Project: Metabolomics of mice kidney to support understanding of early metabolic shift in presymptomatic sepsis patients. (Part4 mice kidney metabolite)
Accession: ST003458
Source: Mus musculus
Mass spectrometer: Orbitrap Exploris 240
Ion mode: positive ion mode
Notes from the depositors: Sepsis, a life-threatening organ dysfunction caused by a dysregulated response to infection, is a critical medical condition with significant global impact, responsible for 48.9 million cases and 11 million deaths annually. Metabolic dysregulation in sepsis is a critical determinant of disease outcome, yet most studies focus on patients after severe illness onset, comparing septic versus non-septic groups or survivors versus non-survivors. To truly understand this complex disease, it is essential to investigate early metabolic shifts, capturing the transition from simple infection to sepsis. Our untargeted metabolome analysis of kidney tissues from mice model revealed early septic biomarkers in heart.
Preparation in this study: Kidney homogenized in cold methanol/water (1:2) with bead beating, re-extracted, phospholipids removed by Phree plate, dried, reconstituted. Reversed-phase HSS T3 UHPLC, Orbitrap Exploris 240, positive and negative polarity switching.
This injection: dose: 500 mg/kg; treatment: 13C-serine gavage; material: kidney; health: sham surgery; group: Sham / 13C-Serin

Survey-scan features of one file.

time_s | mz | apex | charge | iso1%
172 | 97.028 | 1.6e5 | - | -
172 | 69.033 | 1.4e5 | - | -
172 | 265.001 | 1.3e5 | - | -
172 | 132.066 | 1.2e5 | - | -
172 | 87.044 | 1.2e5 | - | -
173 | 248.124 | 1.3e5 | 1 | 11
174 | 114.066 | 1.1e5 | - | -
176 | 192.159 | 1.9e5 | 1 | 8
177 | 239.103 | 1.6e5 | - | -
178 | 69.045 | 4.4e5 | - | -
178 | 80.049 | 4.2e5 | - | -
179 | 114.066 | 1.1e5 | - | -
181 | 166.086 | 1.6e5 | - | -
182 | 80.049 | 4.5e5 | - | -
183 | 89.964 | 7.6e5 | 1 | 3
183 | 247.129 | 5.3e5 | 1 | 11
183 | 176.972 | 2.1e5 | - | -
185 | 189.123 | 9.4e5 | 1 | 8
185 | 72.081 | 1.9e5 | - | -
185 | 257.248 | 1.2e5 | - | -
187 | 204.087 | 1.2e5 | 1 | 14
188 | 349.208 | 2.5e5 | 1 | 15
191 | 212.113 | 3.1e5 | 1 | 11
191 | 163.060 | 2.2e5 | 1 | 10
191 | 217.068 | 2.0e5 | 1 | 15
192 | 135.969 | 4.3e5 | - | -
192 | 162.076 | 1.8e5 | 1 | 9
197 | 306.159 | 6.1e5 | 1 | 12
197 | 282.883 | 1.2e5 | - | -
197 | 462.825 | 9.4e4 | - | -
199 | 191.103 | 1.8e5 | 1 | 11
201 | 278.117 | 1.1e5 | 1 | 10
201 | 112.050 | 9.2e4 | - | -
203 | 251.106 | 1.1e5 | 1 | 10
207 | 484.828 | 9.1e4 | - | -
208 | 79.956 | 1.0e5 | - | -
210 | 246.145 | 1.8e5 | 1 | 11
213 | 175.108 | 2.4e5 | 1 | 7
215 | 107.070 | 2.4e5 | - | -
215 | 89.060 | 1.5e5 | - | -
216 | 114.066 | 9.9e4 | - | -
217 | 221.113 | 2.6e5 | - | -
221 | 89.964 | 8.0e5 | - | -
221 | 263.889 | 2.3e5 | - | -
222 | 264.873 | 2.9e5 | - | -
227 | 246.145 | 4.3e5 | 1 | 10
227 | 135.969 | 3.8e5 | - | -
228 | 87.044 | 2.1e5 | 1 | 8
228 | 119.959 | 1.2e5 | - | -
230 | 351.159 | 3.1e5 | 1 | 15
231 | 232.027 | 3.1e5 | 1 | 7
231 | 69.070 | 1.8e5 | 1 | 6
231 | 116.107 | 6.1e5 | 1 | 6
232 | 247.140 | 1.7e5 | 1 | 14
234 | 177.956 | 1.6e5 | - | -
237 | 113.060 | 1.4e5 | - | -
237 | 114.066 | 9.7e4 | - | -
237 | 232.129 | 9.6e4 | - | -
238 | 96.159 | 5.0e5 | - | -
241 | 164.147 | 1.2e5 | - | -
242 | 242.089 | 5.8e5 | 1 | 10
242 | 189.123 | 4.0e5 | 1 | 9
242 | 477.391 | 2.0e5 | - | -
242 | 478.398 | 1.3e5 | 1 | 19
242 | 383.247 | 1.3e5 | 1 | 13
242 | 337.241 | 1.1e5 | 1 | 19
242 | 532.318 | 9.5e4 | 2 | 51
243 | 241.083 | 9.4e4 | - | -
243 | 119.959 | 1.3e5 | - | -
243 | 191.103 | 1.3e5 | - | -
244 | 140.152 | 2.9e5 | - | -
244 | 94.147 | 1.6e5 | - | -
246 | 260.172 | 5.5e5 | 1 | 11
247 | 118.086 | 1.1e6 | - | -
248 | 150.055 | 1.0e6 | 1 | 8
248 | 168.065 | 9.3e5 | 1 | 10
248 | 69.045 | 5.3e5 | 1 | 4
248 | 119.959 | 1.2e5 | - | -
248 | 114.066 | 9.7e4 | - | -
249 | 163.940 | 9.1e4 | - | -
250 | 162.956 | 2.2e5 | - | -
252 | 232.027 | 9.6e5 | 1 | 8
252 | 447.203 | 4.6e5 | - | -
252 | 448.210 | 4.0e5 | 1 | 18
252 | 317.116 | 3.9e5 | 1 | 13
252 | 73.969 | 3.1e5 | - | -
252 | 578.297 | 2.6e5 | 1 | 24
252 | 763.312 | 2.4e5 | 1 | 60
252 | 363.122 | 2.2e5 | 1 | 15
252 | 502.130 | 1.9e5 | 2 | 49
252 | 362.113 | 1.3e5 | - | -
252 | 277.024 | 1.2e5 | - | -
252 | 345.224 | 1.1e5 | - | -
252 | 474.666 | 1.1e5 | - | -
252 | 475.169 | 1.1e5 | 2 | 54
252 | 263.045 | 9.1e4 | - | -
252 | 87.100 | 8.0e5 | - | -
252 | 154.084 | 1.5e5 | - | -
252 | 119.959 | 1.3e5 | - | -
253 | 260.160 | 2.7e5 | - | -
253 | 221.096 | 1.8e5 | - | -
254 | 74.096 | 3.2e5 | - | -
254 | 246.079 | 2.6e5 | - | -
254 | 265.112 | 1.2e5 | - | -
254 | 143.081 | 9.8e4 | - | -
256 | 143.118 | 5.9e5 | - | -
256 | 219.134 | 5.4e5 | 1 | 9
256 | 268.141 | 4.7e5 | 1 | 16
256 | 132.958 | 3.3e5 | - | -
256 | 126.091 | 2.8e5 | - | -
256 | 254.139 | 1.3e5 | - | -
257 | 141.059 | 4.2e5 | - | -
257 | 118.966 | 1.5e5 | - | -
257 | 138.043 | 1.1e6 | 1 | 8
257 | 175.002 | 7.5e5 | 1 | 9
257 | 140.056 | 7.2e5 | - | -
257 | 236.971 | 4.8e5 | 1 | 10
257 | 90.055 | 3.7e5 | - | -
257 | 104.107 | 2.3e5 | - | -
257 | 373.009 | 2.0e5 | - | -
257 | 132.065 | 1.9e5 | - | -
257 | 472.934 | 1.4e5 | - | -
257 | 382.901 | 9.6e4 | - | -
258 | 86.097 | 5.7e5 | - | -
258 | 160.025 | 1.2e5 | - | -
258 | 208.640 | 1.1e5 | - | -
258 | 90.971 | 9.8e4 | - | -
259 | 288.203 | 1.0e6 | 1 | 13
259 | 232.129 | 6.0e5 | - | -
259 | 73.969 | 3.3e5 | - | -
259 | 114.066 | 1.2e5 | - | -
259 | 118.086 | 1.0e6 | - | -
259 | 69.045 | 4.6e5 | - | -
259 | 351.159 | 2.9e5 | - | -
260 | 335.006 | 5.9e5 | 1 | 10
261 | 181.026 | 3.3e5 | - | -
261 | 310.151 | 1.3e5 | - | -
262 | 152.107 | 4.7e5 | 1 | 12
262 | 146.118 | 4.3e5 | 1 | 9
262 | 215.994 | 1.5e5 | - | -
262 | 114.066 | 1.2e5 | - | -
263 | 69.045 | 4.8e5 | - | -
263 | 139.050 | 4.4e5 | - | -
263 | 84.044 | 2.3e5 | - | -
263 | 97.076 | 1.3e5 | - | -
263 | 397.256 | 1.1e5 | - | -
263 | 206.048 | 9.2e4 | - | -
263 | 226.082 | 4.7e5 | - | -
263 | 262.129 | 3.1e5 | 1 | 14
263 | 112.050 | 2.1e5 | - | -
263 | 200.128 | 2.0e5 | - | -
264 | 167.091 | 5.3e5 | 1 | 8
264 | 246.145 | 3.8e5 | - | -
264 | 317.219 | 2.3e5 | - | -
264 | 247.075 | 1.6e5 | - | -
264 | 286.083 | 1.3e5 | - | -
264 | 403.230 | 1.3e5 | - | -
264 | 228.134 | 1.2e5 | - | -
264 | 229.118 | 1.2e5 | - | -
265 | 189.073 | 7.8e5 | 1 | 6
265 | 123.044 | 6.4e5 | - | -
265 | 318.120 | 6.0e5 | 1 | 15
265 | 147.044 | 4.7e5 | - | -
265 | 282.006 | 4.0e5 | - | -
265 | 204.063 | 3.0e5 | - | -
265 | 119.049 | 2.9e5 | - | -
265 | 217.118 | 1.8e5 | 1 | 9
265 | 319.161 | 1.5e5 | - | -
265 | 252.151 | 1.1e5 | - | -
266 | 367.665 | 1.0e5 | - | -
266 | 205.118 | 2.8e5 | - | -
266 | 118.078 | 1.9e5 | - | -
266 | 187.108 | 1.7e5 | - | -
266 | 117.070 | 1.6e5 | - | -
267 | 69.045 | 4.8e5 | - | -
267 | 239.248 | 2.6e5 | - | -
267 | 230.125 | 2.1e5 | - | -
267 | 258.181 | 1.6e5 | - | -
267 | 233.113 | 1.6e5 | - | -
267 | 207.080 | 1.6e5 | - | -
267 | 231.084 | 1.1e5 | - | -
268 | 202.119 | 4.4e5 | 1 | 7
268 | 221.096 | 4.2e5 | - | -
268 | 176.128 | 3.7e5 | - | -
268 | 345.225 | 3.7e5 | - | -
268 | 104.053 | 1.1e5 | - | -
269 | 269.161 | 1.2e6 | 1 | 13
269 | 304.139 | 1.2e6 | - | -
269 | 310.176 | 6.0e5 | 1 | 11
269 | 258.108 | 5.9e5 | - | -
269 | 126.066 | 4.1e5 | - | -
269 | 508.796 | 2.1e5 | - | -
269 | 317.193 | 1.6e5 | - | -
269 | 118.078 | 2.0e5 | - | -
269 | 204.087 | 1.8e5 | - | -
269 | 119.085 | 1.5e5 | - | -
269 | 236.113 | 1.4e5 | - | -
269 | 323.154 | 9.1e4 | - | -
270 | 89.964 | 3.6e5 | - | -
270 | 356.193 | 3.0e5 | - | -
270 | 74.060 | 2.7e5 | - | -
270 | 318.177 | 2.0e5 | - | -
270 | 260.197 | 1.2e5 | - | -
271 | 148.977 | 1.7e5 | - | -
271 | 233.642 | 1.6e5 | - | -
271 | 73.969 | 2.5e5 | - | -
271 | 204.979 | 2.2e5 | - | -
271 | 87.044 | 1.8e5 | - | -
271 | 102.091 | 1.6e5 | - | -
271 | 203.178 | 1.6e5 | - | -
271 | 322.915 | 1.2e5 | - | -
271 | 331.209 | 9.1e4 | - | -
272 | 261.144 | 1.0e6 | - | -
272 | 326.182 | 3.2e5 | - | -
272 | 418.241 | 1.8e5 | - | -
273 | 260.095 | 6.0e5 | - | -
273 | 431.261 | 3.0e5 | - | -
273 | 204.134 | 2.9e5 | - | -
273 | 114.066 | 1.2e5 | - | -
273 | 213.123 | 9.8e5 | 1 | 11
273 | 187.108 | 5.8e5 | - | -
273 | 175.023 | 5.2e5 | - | -
273 | 247.129 | 4.6e5 | 1 | 20
273 | 252.965 | 2.8e5 | - | -
273 | 276.101 | 1.8e5 | 1 | 15
273 | 117.055 | 1.1e5 | - | -
273 | 352.890 | 1.0e5 | - | -
273 | 370.901 | 9.7e4 | - | -
273 | 110.035 | 9.3e4 | - | -
274 | 154.025 | 2.0e5 | - | -
276 | 260.160 | 1.2e6 | 1 | 12
276 | 104.071 | 9.1e5 | - | -
276 | 381.230 | 4.7e5 | 2 | 35
276 | 262.140 | 2.9e5 | - | -
276 | 197.090 | 2.3e5 | - | -
276 | 229.118 | 2.0e5 | - | -
276 | 254.489 | 1.8e5 | - | -
276 | 383.229 | 1.4e5 | - | -
276 | 143.081 | 1.0e5 | - | -
276 | 233.150 | 9.9e5 | 1 | 9
276 | 344.147 | 6.2e5 | 1 | 13
276 | 245.077 | 5.5e5 | - | -
276 | 277.158 | 2.5e5 | - | -
276 | 97.076 | 1.8e5 | - | -
276 | 283.129 | 1.5e5 | - | -
276 | 266.139 | 9.1e4 | - | -
277 | 118.123 | 2.6e5 | - | -
277 | 154.123 | 1.8e5 | - | -
277 | 172.146 | 1.2e5 | - | -
277 | 283.033 | 9.4e4 | - | -
278 | 221.095 | 7.2e5 | 1 | 11
278 | 217.118 | 1.5e5 | - | -
278 | 150.058 | 1.3e5 | - | -
278 | 69.045 | 4.7e5 | - | -
278 | 89.964 | 2.9e5 | - | -
278 | 186.058 | 9.2e4 | - | -
279 | 232.129 | 4.7e5 | - | -
279 | 214.119 | 3.6e5 | - | -
279 | 215.103 | 3.2e5 | - | -
279 | 278.117 | 2.6e5 | - | -
279 | 267.145 | 1.2e5 | - | -
279 | 288.144 | 9.7e4 | - | -
280 | 259.104 | 2.7e5 | 1 | 28
280 | 86.060 | 1.9e5 | - | -
280 | 210.112 | 1.9e5 | 1 | 10
280 | 136.062 | 1.0e5 | - | -
280 | 132.958 | 6.9e5 | 1 | 3
280 | 196.181 | 5.0e5 | 1 | 11
280 | 112.050 | 3.1e5 | - | -
280 | 373.256 | 1.4e5 | - | -
281 | 89.964 | 3.0e5 | - | -
281 | 354.202 | 2.5e5 | - | -
282 | 250.144 | 1.4e5 | - | -
282 | 114.066 | 1.3e5 | - | -
282 | 252.123 | 1.6e5 | - | -
282 | 303.166 | 1.2e5 | - | -
282 | 292.176 | 9.6e4 | - | -
283 | 309.023 | 5.0e5 | - | -
283 | 222.980 | 3.0e5 | - | -
283 | 145.037 | 2.0e5 | - | -
283 | 202.004 | 1.7e5 | - | -
283 | 96.044 | 1.6e5 | - | -
283 | 354.285 | 1.2e5 | - | -
283 | 368.910 | 1.2e5 | - | -
283 | 159.013 | 1.2e5 | - | -
284 | 80.049 | 1.1e6 | - | -
284 | 347.028 | 4.4e5 | - | -
284 | 365.174 | 4.0e5 | - | -
284 | 79.042 | 2.6e5 | - | -
284 | 240.991 | 2.4e5 | - | -
284 | 85.028 | 2.3e5 | - | -
284 | 90.055 | 1.6e5 | - | -
284 | 78.034 | 1.2e5 | - | -
284 | 149.961 | 1.1e5 | - | -
284 | 203.103 | 1.1e5 | - | -
285 | 145.049 | 9.5e5 | - | -
285 | 215.139 | 7.9e5 | - | -
285 | 185.042 | 3.0e5 | - | -
285 | 117.070 | 1.9e5 | - | -
285 | 127.039 | 9.6e4 | - | -
285 | 374.240 | 7.7e5 | 1 | 17
285 | 269.161 | 5.5e5 | - | -
285 | 258.174 | 2.8e5 | - | -
285 | 251.106 | 2.5e5 | - | -
286 | 271.140 | 3.0e5 | - | -
286 | 241.155 | 9.5e4 | - | -
287 | 267.134 | 9.9e5 | 1 | 15
287 | 166.072 | 5.0e5 | - | -
287 | 286.187 | 2.4e5 | - | -
288 | 233.113 | 5.4e5 | - | -
288 | 303.145 | 3.2e5 | 1 | 21
288 | 339.059 | 3.1e5 | - | -
288 | 359.240 | 2.3e5 | - | -
288 | 264.144 | 2.0e5 | 1 | 14
289 | 388.173 | 6.8e5 | 1 | 14
289 | 488.265 | 1.2e5 | - | -
289 | 112.050 | 1.1e5 | - | -
289 | 72.044 | 9.7e4 | - | -
289 | 236.128 | 3.4e5 | 1 | 14
289 | 229.155 | 2.5e5 | - | -
291 | 156.138 | 3.4e5 | - | -
291 | 384.188 | 1.0e5 | - | -
292 | 260.149 | 1.0e6 | 1 | 12
292 | 215.103 | 3.3e5 | - | -
292 | 174.124 | 1.1e5 | - | -
292 | 388.219 | 1.0e5 | - | -
292 | 228.087 | 9.8e4 | - | -
292 | 252.159 | 1.0e6 | 1 | 14
292 | 288.155 | 1.2e5 | - | -
293 | 205.118 | 5.3e5 | - | -
293 | 306.166 | 2.7e5 | - | -
293 | 217.068 | 1.2e5 | - | -
293 | 366.693 | 9.5e4 | - | -
294 | 74.096 | 3.0e5 | - | -
294 | 129.055 | 1.1e5 | - | -
294 | 435.202 | 6.6e5 | 1 | 18
295 | 164.057 | 6.1e5 | - | -
295 | 186.039 | 1.4e5 | - | -
295 | 359.240 | 1.2e5 | - | -
296 | 261.145 | 8.8e5 | - | -
296 | 165.041 | 7.2e5 | - | -
296 | 251.064 | 6.4e5 | - | -
296 | 113.035 | 2.9e5 | - | -
296 | 260.197 | 2.8e5 | - | -
296 | 222.656 | 2.3e5 | - | -
296 | 121.051 | 2.1e5 | - | -
296 | 117.055 | 1.3e5 | - | -
296 | 145.049 | 1.1e5 | - | -
296 | 187.023 | 1.1e5 | - | -
297 | 153.066 | 9.8e5 | 1 | 8
297 | 411.272 | 7.0e5 | 1 | 18
297 | 206.139 | 5.9e5 | 2 | 24
297 | 197.626 | 4.1e5 | 2 | 18
297 | 154.050 | 3.4e5 | - | -
297 | 238.144 | 3.0e5 | - | -
297 | 74.060 | 2.6e5 | - | -
297 | 175.048 | 2.4e5 | - | -
297 | 278.125 | 1.6e5 | - | -
297 | 168.066 | 1.0e5 | - | -
297 | 262.165 | 5.7e5 | - | -
297 | 69.045 | 5.2e5 | - | -
297 | 225.232 | 2.1e5 | - | -
297 | 253.118 | 1.6e5 | - | -
297 | 178.123 | 1.2e5 | - | -
298 | 112.050 | 1.5e5 | - | -
299 | 176.092 | 2.6e5 | - | -
299 | 264.144 | 2.3e5 | 1 | 11
299 | 482.236 | 1.9e5 | - | -
299 | 231.134 | 1.6e5 | - | -
299 | 246.134 | 1.3e5 | - | -
299 | 240.650 | 1.1e5 | - | -
299 | 86.096 | 6.9e5 | - | -
299 | 385.129 | 5.1e5 | - | -
299 | 86.060 | 2.2e5 | - | -
299 | 131.070 | 1.2e5 | - | -
299 | 154.086 | 9.6e4 | - | -
300 | 222.112 | 1.1e6 | - | -
300 | 239.103 | 5.2e5 | 1 | 11
300 | 246.206 | 2.6e5 | - | -
300 | 244.129 | 1.8e5 | - | -
300 | 232.154 | 1.4e5 | - | -
301 | 117.959 | 9.1e5 | - | -
301 | 498.256 | 7.8e5 | 1 | 25
301 | 320.171 | 3.8e5 | - | -
301 | 338.182 | 2.3e5 | - | -
301 | 147.047 | 1.2e5 | - | -
301 | 246.145 | 2.3e5 | - | -
301 | 70.065 | 1.8e5 | - | -
301 | 155.082 | 1.3e5 | - | -
302 | 69.045 | 5.0e5 | 1 | 6
302 | 257.113 | 4.9e5 | 1 | 13
302 | 326.182 | 1.6e5 | - | -
303 | 529.225 | 8.7e5 | - | -
303 | 471.220 | 4.6e5 | - | -
303 | 387.272 | 4.1e5 | - | -
303 | 370.209 | 3.1e5 | - | -
303 | 187.108 | 1.9e5 | - | -
303 | 141.059 | 1.7e5 | - | -
303 | 525.194 | 1.5e5 | - | -
303 | 632.842 | 1.1e5 | - | -
